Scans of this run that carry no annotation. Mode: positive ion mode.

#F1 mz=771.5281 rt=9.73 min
>50%: 771.5261. 10-50%: 563.3815, 447.2957, 184.0749, 175.1339, 117.0922, 115.0766. <10%: 505.3380, 389.2538, 87.0460.

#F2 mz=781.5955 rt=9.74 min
>50%: 184.0752. 10-50%: 679.4662, 621.4268, 563.3838, 505.3353, 447.2969, 389.2538, 175.1348, 117.0919, 115.0766.

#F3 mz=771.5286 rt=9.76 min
>50%: 771.5255. <10%: 563.3824, 505.3379, 389.2523, 200.1224, 184.0758, 175.1337, 117.0919, 115.0761, 87.0459.

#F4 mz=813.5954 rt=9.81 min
>50%: 679.4675, 621.4244, 563.3814, 505.3382, 447.2959, 389.2545, 233.1754, 184.0749, 175.1336, 117.0930.

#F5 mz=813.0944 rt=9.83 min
>50%: 679.4674, 621.4238, 563.3817, 505.3390, 447.2967, 389.2537, 233.1767, 186.1257, 175.1342, 117.0925.

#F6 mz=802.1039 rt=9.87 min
>50%: 679.4681, 621.4252, 563.3816, 505.3393, 447.2964, 389.2545, 175.1335, 117.0920. 10-50%: 233.1751, 115.0766.

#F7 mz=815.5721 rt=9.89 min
>50%: 815.5717. <10%: 737.5106, 679.4672, 621.4235, 563.3822, 505.3393, 447.2958, 389.2556, 175.1342, 117.0924.

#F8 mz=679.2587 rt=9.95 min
>50%: 365.1389. 10-50%: 366.1417, 337.1070. <10%: 677.6929, 677.4797, 367.1477, 339.1133, 338.1103, 270.3156, 243.1006.

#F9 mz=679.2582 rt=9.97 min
>50%: 365.1392. 10-50%: 366.1430, 338.1100, 337.1070. <10%: 677.7139, 677.4829, 367.1407, 366.0868, 365.0343, 270.3213.

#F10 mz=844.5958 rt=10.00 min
>50%: 844.5915. <10%: 841.9291, 621.4275, 563.3777, 447.2952, 389.2557, 186.1268, 175.1350, 157.1054, 117.0925.

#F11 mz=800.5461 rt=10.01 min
>50%: 800.5443. <10%: 797.5183, 737.5157, 563.3838, 505.3398, 447.3024, 337.1055, 117.0905, 99.0820, 87.0449.

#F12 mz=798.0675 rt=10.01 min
>50%: 795.5484, 117.0920, 87.0457. 10-50%: 796.5484, 679.4605, 475.2890, 365.1397, 337.1099, 184.0782, 157.1234.

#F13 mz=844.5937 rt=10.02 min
>50%: 844.5914. <10%: 737.5132, 679.4653, 621.4230, 563.3792, 505.3408, 447.2951, 389.2544, 157.1051, 117.0914.

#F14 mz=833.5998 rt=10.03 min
>50%: 505.3408, 447.2971, 175.1340, 117.0924. 10-50%: 679.4695, 563.3798, 389.2531, 233.1761, 157.1233, 115.0755.

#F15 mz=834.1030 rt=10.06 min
>50%: 563.3821, 505.3367, 447.2963, 389.2557, 175.1340, 117.0922. 10-50%: 737.5081, 679.4693, 621.4228, 115.0769.

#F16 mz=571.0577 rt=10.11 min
>50%: 571.0597. 10-50%: 447.2954. <10%: 563.3813, 505.3428, 389.2583, 365.1469, 337.1045, 249.0666, 209.0317, 174.0752.

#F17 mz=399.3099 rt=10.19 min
>50%: 399.3116. 10-50%: 115.9640. <10%: 397.3007, 337.1072, 117.9598, 116.9734.

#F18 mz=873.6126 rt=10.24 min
>50%: 873.6138. <10%: 679.4652, 621.4249, 563.3759, 505.3390, 447.2952, 389.2527, 186.1254, 175.1333, 117.0918.

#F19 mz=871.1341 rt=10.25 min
>50%: 679.4661, 621.4224, 563.3838, 505.3380, 447.2957, 389.2555, 186.1257, 175.1341, 157.1236, 117.0922.

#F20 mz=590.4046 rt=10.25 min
>50%: 590.4070. <10%: 563.3850, 505.3306, 447.2976, 389.2541, 249.0633, 232.1155, 203.0939, 174.0725, 117.0930.

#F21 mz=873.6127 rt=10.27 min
>50%: 873.6125. <10%: 737.5098, 679.4668, 621.4248, 563.3807, 505.3371, 447.2978, 389.2544, 175.1334, 117.0917.

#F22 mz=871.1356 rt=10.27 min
>50%: 737.5108, 679.4671, 621.4233, 563.3810, 505.3383, 447.2961, 186.1242, 175.1334, 157.1237, 117.0918.

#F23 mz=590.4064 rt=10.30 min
>50%: 590.4065. <10%: 563.3782, 505.3383, 447.2982, 409.2715, 389.2547, 249.0660, 247.0496, 232.1174, 174.0740.

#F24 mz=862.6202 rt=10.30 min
>50%: 859.0905, 679.4649, 621.4221, 563.3812, 505.3389, 447.2961, 389.2540, 233.1760, 175.1338, 117.0922.

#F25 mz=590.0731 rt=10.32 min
>50%: 590.0715. <10%: 563.3756, 505.3401, 447.2944, 438.2891, 389.2540, 249.0638, 232.1121, 203.0948, 174.0728.

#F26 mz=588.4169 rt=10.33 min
>50%: 505.3382, 447.2981, 389.2533, 174.0733, 117.0909. 10-50%: 563.3836, 438.2909, 409.2717, 203.0929, 155.0839.

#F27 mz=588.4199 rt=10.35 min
>50%: 563.3819, 505.3422, 447.2930, 389.2515, 380.2473, 232.1155, 175.1342, 174.0722, 117.0919. 10-50%: 203.0918.

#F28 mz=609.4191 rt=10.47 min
>50%: 609.4188. <10%: 563.3806, 505.3380, 467.3137, 447.2954, 409.2640, 389.2501, 380.2471, 203.0945, 117.0907.

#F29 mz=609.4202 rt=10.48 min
>50%: 609.4185. <10%: 505.3370, 496.3310, 447.2950, 438.2958, 389.2534, 313.2029, 203.0930, 174.0730, 117.0921.

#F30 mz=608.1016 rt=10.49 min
>50%: 563.3790, 505.3384, 447.2945, 438.2939, 389.2517. 10-50%: 467.3137, 409.2714, 331.2124, 203.0927, 117.0921.

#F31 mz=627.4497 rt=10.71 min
>50%: 624.0399, 621.4231, 563.3813, 505.3365, 447.2943, 409.2703, 389.2526. 10-50%: 467.3133, 438.2870, 117.0926.

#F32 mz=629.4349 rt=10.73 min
>50%: 629.4347. 10-50%: 621.4238, 563.3793, 505.3392, 447.2953, 389.2521. <10%: 438.2921, 409.2704, 175.1340, 117.0918.

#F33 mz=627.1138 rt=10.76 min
>50%: 624.0361, 621.4233, 563.3819, 505.3371, 447.2962, 438.2925, 409.2693, 389.2521, 117.0914. 10-50%: 496.3352.

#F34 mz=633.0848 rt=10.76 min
>50%: 629.7713, 629.4356. 10-50%: 630.1053, 629.0982, 621.4225, 365.1488, 249.0639, 232.1155, 203.0938, 174.0734.

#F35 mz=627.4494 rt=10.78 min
>50%: 621.4253, 563.3771, 505.3381, 447.2962, 409.2702, 389.2536. 10-50%: 467.3123, 438.2925, 380.2502, 117.0919.

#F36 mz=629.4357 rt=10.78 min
>50%: 629.4346. 10-50%: 621.4237, 563.3790, 505.3374, 447.2961, 389.2520. <10%: 467.3129, 438.2918, 380.2491, 117.0915.

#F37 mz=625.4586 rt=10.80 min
>50%: 622.0331. 10-50%: 623.0347. <10%: 621.4230, 558.0197, 540.0093, 505.3371, 477.9936, 447.2947, 438.2901, 389.2510.

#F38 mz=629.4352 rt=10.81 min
>50%: 629.4356. 10-50%: 505.3375, 447.2955, 389.2527. <10%: 621.4241, 563.3809, 467.3113, 438.2883, 409.2695, 117.0925.

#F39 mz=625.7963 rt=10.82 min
>50%: 623.0360, 622.0321. 10-50%: 624.0380, 621.4232, 563.3807, 540.0095, 505.3378, 447.2956, 389.2531, 117.0919.

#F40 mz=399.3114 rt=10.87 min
>50%: 399.3085. 10-50%: 115.9628. <10%: 149.0577, 118.9677, 117.9576, 116.9737.

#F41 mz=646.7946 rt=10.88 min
>50%: 337.1052. 10-50%: 563.3831, 505.3370, 447.2962, 409.2702, 233.9392, 231.9421, 213.9304, 156.9905, 115.9651.

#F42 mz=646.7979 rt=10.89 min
>50%: 621.4227, 563.3806, 447.2928, 438.2886, 337.1071, 231.9409, 213.9321. 10-50%: 505.3339, 389.2510, 236.9512.

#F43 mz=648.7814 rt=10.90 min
>50%: 648.7836, 337.1066. 10-50%: 563.3763, 467.3114, 447.2950, 438.2881, 389.2468, 231.9423, 213.9332, 115.9649.

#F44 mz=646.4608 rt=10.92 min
>50%: 621.4213, 563.3796, 505.3376, 467.3109, 447.2950, 438.2926, 409.2686, 389.2530, 380.2492, 117.0917.

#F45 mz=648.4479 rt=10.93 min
>50%: 648.4488. 10-50%: 337.1065. <10%: 621.4260, 563.3744, 505.3364, 467.3117, 447.2960, 438.2908, 389.2539, 117.0918.

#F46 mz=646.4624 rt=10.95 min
>50%: 621.4203, 563.3794, 505.3371, 447.2953, 438.2917, 409.2693, 389.2526, 380.2484, 175.1338, 117.0918.

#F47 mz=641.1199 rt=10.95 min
>50%: 621.4207, 563.3784, 505.3392, 447.2964, 389.2533, 117.0921. 10-50%: 438.2932, 409.2709, 175.1346, 115.0756.

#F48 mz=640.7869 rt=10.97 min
>50%: 563.3828, 505.3359, 447.2972, 438.2918, 409.2711, 389.2530, 117.0911. 10-50%: 496.3325, 467.3090, 175.1332.

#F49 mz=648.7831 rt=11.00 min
>50%: 648.7828. 10-50%: 621.4206, 563.3795, 505.3372, 447.2970, 389.2527. <10%: 438.2909, 409.2700, 337.1064, 117.0917.

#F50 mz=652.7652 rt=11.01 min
>50%: 649.4517, 649.1172, 337.1064. 10-50%: 649.7842, 648.7874, 563.3812, 261.1360, 249.0647, 232.1134, 174.0718.

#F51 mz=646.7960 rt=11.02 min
>50%: 621.4214, 563.3809, 505.3368, 467.3138, 447.2953, 438.2907, 409.2681, 389.2526, 380.2488, 117.0912.

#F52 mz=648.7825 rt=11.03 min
>50%: 648.7819. 10-50%: 621.4214, 563.3798, 505.3372, 447.2950, 389.2527, 337.1057. <10%: 467.3128, 438.2915, 409.2693.

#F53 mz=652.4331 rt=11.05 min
>50%: 649.1157, 648.7820. 10-50%: 649.7862, 649.4505, 648.4502, 337.1063, 174.0717. <10%: 563.3822, 338.1082, 249.0616.

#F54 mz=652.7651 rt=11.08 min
>50%: 649.4485, 649.1161, 337.1059. 10-50%: 649.7868, 648.7792, 621.4216, 338.1086, 232.1149, 203.0934, 174.0728.

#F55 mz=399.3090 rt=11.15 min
>50%: 399.3090. 10-50%: 133.9744, 115.9619. <10%: 397.3239, 379.3151, 247.9346, 135.9707, 117.9585, 116.9710.

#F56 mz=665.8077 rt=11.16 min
>50%: 621.4228, 563.3774, 505.3381, 496.3349, 447.2971, 438.2905, 409.2707, 389.2505, 380.2486, 175.1332.

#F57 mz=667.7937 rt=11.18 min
>50%: 667.7959. 10-50%: 505.3364. <10%: 621.4267, 563.3790, 467.3109, 447.2974, 438.2895, 389.2533, 380.2492, 117.0899.

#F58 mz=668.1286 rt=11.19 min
>50%: 668.1298. 10-50%: 563.3793, 505.3362, 447.2933, 438.2909. <10%: 621.4215, 496.3349, 409.2693, 389.2522, 117.0910.

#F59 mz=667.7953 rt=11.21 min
>50%: 667.7946. <10%: 621.4219, 563.3786, 505.3352, 467.3111, 447.2933, 438.2914, 409.2675, 389.2513, 117.0915.

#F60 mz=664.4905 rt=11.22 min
>50%: 621.4223, 563.3817, 505.3354, 467.3118, 447.2959, 438.2906, 409.2681, 389.2522, 380.2493, 117.0915.

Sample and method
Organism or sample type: Homo sapiens
MS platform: maXis
Preparation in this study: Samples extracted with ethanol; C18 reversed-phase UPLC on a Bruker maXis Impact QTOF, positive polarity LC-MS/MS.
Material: oral cavity swab
Clinical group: healthy late preterm infant
Method: C18 RP-UPLC maXis Impact positive mode
